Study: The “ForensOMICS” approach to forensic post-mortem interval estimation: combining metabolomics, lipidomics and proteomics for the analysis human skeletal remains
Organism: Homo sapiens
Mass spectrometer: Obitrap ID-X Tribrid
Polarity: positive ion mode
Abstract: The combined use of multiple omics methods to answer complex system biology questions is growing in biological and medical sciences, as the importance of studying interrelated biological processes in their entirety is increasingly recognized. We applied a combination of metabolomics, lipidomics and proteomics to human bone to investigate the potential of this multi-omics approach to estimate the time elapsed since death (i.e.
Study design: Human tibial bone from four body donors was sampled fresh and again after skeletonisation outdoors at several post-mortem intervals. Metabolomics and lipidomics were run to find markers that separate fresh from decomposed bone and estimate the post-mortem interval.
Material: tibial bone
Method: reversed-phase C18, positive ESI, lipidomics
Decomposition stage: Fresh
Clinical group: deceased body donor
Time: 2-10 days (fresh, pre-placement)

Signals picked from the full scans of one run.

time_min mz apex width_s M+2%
12.44 867.528 1.2e6 4 -
12.44 577.520 1.1e6 7 -
12.44 875.660 6.9e5 5 -
12.44 733.553 5.2e5 12 -
12.44 614.448 5.0e5 8 -
12.45 603.535 1.0e6 7 -
12.46 906.834 6.5e5 6 -
12.46 857.762 5.2e5 6 -
12.47 844.087 7.2e5 11 -
12.47 689.524 5.3e5 15 -
12.48 601.520 1.9e6 5 -
12.49 881.748 1.8e6 10 -
12.49 874.482 8.0e5 9 -
12.49 815.078 4.8e5 7 -
12.50 857.600 1.4e6 14 -
12.50 1125.830 4.7e5 6 -
12.51 395.357 3.1e5 5 -
12.53 778.549 6.4e5 8 -
12.53 716.516 6.2e5 7 -
12.53 577.745 5.8e5 4 -
12.53 924.142 5.0e5 4 -
12.53 1055.899 4.4e5 4 -
12.53 576.411 3.3e5 5 -
12.54 1184.844 3.7e5 6 -
12.54 408.333 3.1e5 13 -
12.54 938.818 2.8e5 5 -
12.55 912.800 7.0e5 5 -
12.55 832.636 5.2e5 3 -
12.55 945.860 4.5e5 4 -
12.55 1053.768 4.1e5 3 -
12.55 827.712 3.6e5 5 -
12.55 384.297 3.0e5 3 -
12.55 1126.827 2.8e5 2 -
12.56 882.125 3.9e5 3 -
12.56 921.732 7.0e5 8 -
12.56 820.600 5.1e5 11 -
12.56 887.610 4.0e5 8 -
12.56 453.399 2.9e5 6 -
12.56 500.380 2.6e5 19 -
12.56 1009.747 2.5e5 3 -
12.57 908.808 3.5e5 6 -
12.57 760.579 3.2e5 7 -
12.58 950.818 9.0e5 5 -
12.58 805.748 3.3e5 5 -
12.58 524.710 2.6e5 5 -
12.59 846.755 1.9e6 2 -
12.59 820.739 7.8e5 3 -
12.60 836.088 1.8e6 13 -
12.60 898.786 1.7e6 1 -
12.60 899.789 1.5e6 1 -
12.60 796.739 1.1e6 2 -
12.60 860.771 9.9e5 3 -
12.60 811.759 9.6e5 11 -
12.60 821.571 8.7e5 7 -
12.60 886.787 8.3e5 3 -
12.60 856.776 7.4e5 7 -
12.60 866.100 7.2e5 2 -
12.60 432.281 6.4e5 3 -
12.60 878.641 6.4e5 2 -
12.60 1169.853 6.3e5 2 -
12.60 483.377 6.3e5 8 -
12.60 602.444 5.9e5 12 -
12.60 727.027 5.8e5 5 -
12.60 830.761 5.5e5 5 -
12.60 880.616 5.4e5 6 -
12.60 779.051 5.0e5 4 -
12.60 1185.850 4.9e5 4 -
12.60 834.755 4.5e5 5 -
12.60 705.014 4.4e5 10 -
12.60 965.718 4.4e5 3 -
12.60 438.344 4.3e5 13 -
12.60 844.588 3.9e5 6 -
12.60 865.597 3.9e5 15 -
12.60 804.745 3.7e5 3 -
12.60 391.343 3.7e5 7 -
12.60 558.418 3.6e5 3 -
12.60 855.735 3.6e5 4 -
12.60 990.179 3.5e5 5 -
12.60 673.496 3.4e5 7 -
12.60 612.427 3.3e5 5 -
12.60 596.511 3.2e5 3 -
12.60 549.064 3.1e5 4 -
12.60 616.960 3.1e5 7 -
12.60 436.364 3.1e5 4 -
12.60 528.438 2.9e5 7 -
12.60 933.781 2.8e5 8 -
12.60 700.558 2.7e5 7 -
12.60 627.103 2.5e5 6 -
12.60 642.481 2.5e5 2 -
12.61 548.394 5.0e5 7 -
12.62 882.791 4.2e5 7 -
12.62 607.765 3.3e5 8 -
12.62 651.457 2.6e5 4 -
12.63 857.779 4.0e5 9 -
12.63 910.734 3.3e5 9 -
12.63 931.773 8.4e5 10 -
12.64 980.864 1.7e6 11 31
12.64 957.789 4.8e5 9 -
12.65 895.764 5.2e5 9 -
12.65 651.122 2.5e5 10 -
12.66 557.414 1.5e6 7 -
12.66 584.474 1.5e6 2 -
12.66 579.427 1.4e6 18 -
12.66 623.955 1.4e6 25 -
12.66 540.412 1.1e6 2 -
12.66 834.616 1.1e6 3 -
12.66 628.500 1.1e6 10 -
12.66 557.446 1.1e6 3 -
12.66 924.802 1.0e6 4 -
12.66 690.497 1.0e6 3 -
12.66 853.726 9.7e5 3 -
12.66 645.499 9.0e5 2 -
12.66 843.585 8.5e5 2 -
12.66 776.574 7.2e5 23 -
12.66 796.739 6.9e5 2 -
12.66 1052.768 6.8e5 2 -
12.66 899.790 6.6e5 2 -
12.66 513.388 6.4e5 21 -
12.66 482.370 6.4e5 2 -
12.66 672.526 6.3e5 12 -
12.66 664.460 6.1e5 19 -
12.66 771.053 6.0e5 2 -
12.66 932.777 6.0e5 9 -
12.66 860.667 5.8e5 23 -
12.66 1140.821 5.7e5 2 -
12.66 793.066 5.7e5 3 -
12.66 749.039 5.6e5 2 -
12.66 728.590 5.3e5 6 -
12.66 535.903 5.1e5 23 -
12.66 592.755 4.8e5 2 -
12.66 550.420 4.7e5 4 -
12.66 993.749 4.7e5 4 -
12.66 505.892 4.7e5 20 -
12.66 800.562 4.6e5 11 -
12.66 702.502 4.6e5 2 -
12.66 888.113 4.3e5 4 -
12.66 735.024 4.3e5 7 -
12.66 607.096 4.2e5 7 -
12.66 621.772 4.2e5 9 -
12.66 923.638 4.0e5 13 -
12.66 553.726 3.6e5 9 -
12.66 665.798 3.4e5 3 -
12.66 656.532 3.3e5 7 -
12.66 910.125 3.2e5 10 -
12.66 484.413 3.2e5 3 -
12.66 622.441 3.2e5 7 -
12.66 640.536 3.1e5 5 -
12.66 629.469 3.0e5 13 -
12.66 713.011 2.9e5 8 -
12.66 837.092 2.9e5 11 -
12.66 968.168 2.9e5 3 -
12.66 539.385 2.9e5 7 -
12.66 968.864 2.8e5 8 -
12.66 817.645 2.7e5 15 -
12.66 524.376 2.7e5 6 -
12.66 881.116 2.6e5 4 -
12.66 448.339 2.4e5 9 -
12.66 810.755 1.8e6 11 -
12.66 841.726 1.4e6 7 20
12.66 780.745 9.9e5 5 21
12.66 807.764 7.3e5 9 -
12.66 527.905 5.9e5 21 -
12.66 491.375 4.4e5 25 -
12.66 978.849 3.0e5 13 -
12.67 548.729 4.5e5 9 -
12.67 912.874 3.0e5 5 -
12.67 427.379 2.5e5 11 -
12.68 883.715 6.7e5 6 31
12.69 808.773 5.0e5 7 -
12.70 823.759 9.2e5 2 -
12.71 806.760 1.1e6 8 -
12.71 835.794 3.4e5 6 -
12.71 919.773 3.3e5 7 -
12.72 942.849 1.7e6 10 -
12.72 563.404 4.7e5 11 -
12.72 647.460 4.7e5 20 -
12.72 909.731 4.4e5 10 -
12.72 519.378 2.9e5 9 -
12.72 569.070 2.5e5 7 -
12.73 832.776 1.3e6 8 -
12.74 419.317 5.9e5 22 -
12.74 860.806 4.6e5 8 -
12.74 885.810 3.5e5 6 -
12.74 920.776 2.6e5 7 -
12.74 524.710 2.6e5 8 -
12.75 879.742 1.2e6 2 -
12.75 898.787 6.4e5 2 -
12.75 854.729 3.4e5 4 -
12.76 557.916 5.6e5 25 -
12.76 872.771 5.3e5 2 -
12.76 708.513 5.2e5 18 -
12.76 846.755 4.2e5 3 -
12.77 858.791 8.0e5 9 -
12.77 884.806 4.3e5 7 -
12.77 886.821 3.5e5 7 -
12.77 583.077 2.6e5 16 -
12.77 505.391 6.7e5 12 -
12.78 533.719 5.4e5 11 -
12.78 578.079 5.2e5 10 -
12.78 378.359 4.3e5 18 -
12.78 464.375 3.9e5 7 -
12.78 968.864 3.3e5 3 -
12.78 947.747 3.0e5 4 -
12.78 934.822 2.4e5 5 -
12.79 931.772 9.5e5 4 -
12.79 908.808 7.3e5 3 -
12.79 940.833 3.8e5 6 -
12.79 875.748 3.7e5 5 -
12.79 466.411 3.5e5 8 -
12.79 510.437 3.2e5 8 -
12.80 422.385 4.6e5 6 -
12.80 936.837 4.3e5 4 -
12.80 548.505 3.2e5 8 -
12.80 882.798 2.5e5 3 -
12.82 535.401 9.4e5 21 -
12.82 563.069 5.3e5 13 -
12.82 534.054 4.7e5 9 -
12.82 519.044 3.8e5 4 -
12.82 513.890 3.6e5 11 -
12.82 483.880 3.5e5 11 -
12.83 924.750 5.0e5 4 -
12.85 572.433 6.1e5 11 -
12.85 638.973 4.8e5 4 -
12.85 660.987 4.2e5 6 -
12.85 668.984 3.0e5 5 -
12.85 578.415 3.0e5 17 -
12.85 948.718 1.1e6 10 -
12.85 388.255 7.9e5 3 -
12.85 964.716 6.7e5 3 -
12.85 1096.794 6.1e5 2 -
12.85 772.617 5.9e5 3 -
12.85 532.386 5.6e5 6 -
12.85 570.422 5.6e5 9 -
12.85 905.698 5.5e5 2 -
12.85 1125.827 4.9e5 6 -
12.85 476.308 4.6e5 2 -
12.85 572.464 4.6e5 3 -
12.85 946.868 4.0e5 3 -
12.85 1169.852 3.9e5 4 -
12.85 800.563 3.6e5 8 -
12.85 717.521 3.5e5 7 -
12.85 793.065 3.5e5 9 -
12.85 367.270 3.4e5 3 -
12.85 660.517 3.3e5 2 -
12.85 616.490 2.9e5 9 -
12.86 858.603 7.3e5 5 -
12.88 902.126 7.9e5 4 -
12.88 959.883 7.0e5 10 -
12.88 1081.801 5.1e5 11 -
12.88 947.873 5.0e5 10 -
12.88 760.543 4.7e5 4 -
12.89 903.714 1.5e6 5 -
12.89 799.558 1.4e6 2 -
12.89 881.818 1.0e6 6 -
12.89 614.450 4.6e5 10 -
12.89 551.505 4.3e5 5 -
12.90 869.541 8.3e5 6 -
12.90 884.155 8.2e5 6 -
12.90 896.212 5.4e5 6 -
12.90 934.866 5.0e5 11 -
12.90 898.733 4.9e5 12 -
12.90 861.777 3.8e5 6 -
12.92 855.742 1.7e6 9 -
12.92 856.745 1.5e6 8 -
12.93 870.530 5.0e5 5 -
12.93 702.502 3.6e5 5 -
12.94 901.626 8.2e5 9 -
12.94 860.666 6.8e5 6 -
12.94 924.139 4.0e5 4 -
12.95 821.571 8.2e5 11 -
12.95 734.523 8.0e5 4 -
12.95 1125.829 4.4e5 4 -
12.95 943.842 4.4e5 4 -
12.95 975.759 2.9e5 4 -
12.96 958.876 8.6e5 15 -
12.96 897.732 7.4e5 10 -
12.96 1184.849 5.3e5 3 -
12.96 925.753 3.4e5 4 -
12.96 973.892 2.7e5 6 -
12.97 923.746 8.5e5 6 -
12.98 369.353 3.5e5 4 -
12.99 911.825 9.7e5 6 -
12.99 876.670 5.2e5 4 -
12.99 666.619 5.2e5 4 -
12.99 749.039 4.9e5 11 -
12.99 887.610 2.8e5 9 -
12.99 957.868 1.0e6 10 -
12.99 909.779 1.0e6 14 -
12.99 924.750 5.6e5 6 -
13.01 491.877 2.9e5 22 -
13.02 910.822 1.6e6 5 -
13.02 849.774 1.1e6 2 -
13.02 862.785 5.3e5 4 -
13.02 822.756 4.5e5 4 -
13.02 651.457 3.3e5 5 -
13.02 822.574 3.3e5 4 -
13.02 554.394 3.2e5 4 -
13.02 646.972 2.5e5 5 -
13.03 956.863 1.8e6 9 -
13.03 806.761 4.8e5 5 -
13.03 938.852 4.6e5 6 -
13.04 884.808 1.9e6 6 -
13.04 912.835 7.5e5 7 -
13.04 933.790 3.6e5 6 -
13.04 497.426 2.9e5 19 -
13.04 895.842 2.5e5 10 -
13.06 832.777 1.3e6 6 -
13.06 838.787 1.3e6 8 17
13.06 867.815 7.4e5 11 -
13.06 863.747 4.2e5 3 -
13.06 583.411 3.6e5 14 -
13.06 946.153 3.3e5 7 -
13.06 981.869 3.1e5 5 -
13.07 980.865 2.6e5 7 -
13.09 822.756 1.1e6 2 -
13.09 889.805 9.4e5 5 -
13.11 983.884 5.1e5 5 -
13.12 921.789 7.5e5 6 -
13.12 563.739 3.0e5 9 -
13.12 612.762 2.4e5 18 -
13.14 869.758 1.3e6 10 19
13.14 911.747 7.2e5 5 26
13.14 982.880 7.7e5 5 -
13.14 922.792 5.6e5 6 -
13.14 942.848 3.8e5 8 -
13.14 840.750 3.5e5 8 -
13.14 651.122 2.7e5 13 -
13.14 885.732 2.6e5 9 -
13.17 836.804 2.0e6 7 -
13.17 915.857 5.8e5 7 -
13.17 839.746 5.4e5 8 -
13.17 813.732 4.3e5 6 -
13.18 822.755 1.4e6 2 -
13.18 881.756 1.4e6 2 23
13.18 907.771 7.8e5 2 -
13.19 534.389 2.9e5 15 -
13.20 810.786 7.0e5 7 -
13.20 782.761 6.5e5 6 19
13.20 865.763 5.2e5 7 -
13.22 914.854 8.7e5 8 -
13.22 636.447 3.4e5 6 -
13.22 598.087 2.7e5 4 -
13.24 519.044 3.6e5 17 -
13.25 464.375 4.7e5 19 -
13.26 510.438 3.2e5 18 -
13.31 972.895 4.0e5 8 -
13.31 951.777 3.3e5 6 -
13.31 713.011 2.9e5 16 -
13.35 961.894 6.8e5 8 -
13.35 735.024 2.4e5 13 -
13.36 911.795 1.5e6 8 -
13.36 874.786 1.4e6 2 -
13.36 956.864 1.2e6 8 -
13.36 900.802 1.1e6 3 -
13.36 851.791 4.1e5 3 -
13.36 936.878 4.0e5 8 -
13.36 984.894 2.9e5 8 -
13.37 924.140 5.0e5 5 -
13.37 606.555 3.1e5 4 -
13.37 1141.822 2.8e5 4 -
13.37 378.331 2.4e5 6 -
13.38 854.809 4.3e5 7 -
13.38 897.212 2.7e5 6 -
13.38 977.775 2.5e5 4 -
13.39 935.874 2.0e6 7 -
13.39 946.879 1.9e6 8 -
13.39 926.766 8.0e5 9 -
13.39 975.905 3.5e5 7 -
13.39 967.747 3.0e5 7 -
13.39 817.646 2.9e5 14 -
13.39 912.552 2.6e5 7 -
13.39 905.155 2.4e5 4 -
13.40 605.552 4.8e5 6 -
13.41 925.763 1.0e6 9 -
13.41 885.780 6.3e5 8 -
13.41 899.747 4.8e5 7 42
13.41 976.909 2.4e5 6 -
13.42 822.793 2.5e5 9 -
13.44 900.802 1.2e6 2 -
13.44 848.769 8.9e5 2 -
13.44 607.765 3.4e5 5 -
13.47 938.854 8.6e5 4 -
13.47 912.839 8.1e5 5 -
13.47 1008.742 4.5e5 7 -
13.47 612.428 2.7e5 5 -
13.47 966.886 2.6e5 3 -
13.47 857.739 2.6e5 4 -
13.47 922.667 2.4e5 4 -
13.47 909.623 2.4e5 6 -
13.51 696.667 4.2e5 4 -
13.52 367.270 2.7e5 61 -
13.53 886.823 1.7e6 6 -
13.53 861.811 1.6e6 5 -
13.53 928.833 1.2e6 4 -
13.53 834.792 1.1e6 5 -
13.53 881.756 8.6e5 4 -
13.53 822.755 7.8e5 3 -
13.53 866.817 5.4e5 4 -
13.53 914.852 4.4e5 10 -
13.53 668.635 4.1e5 5 30
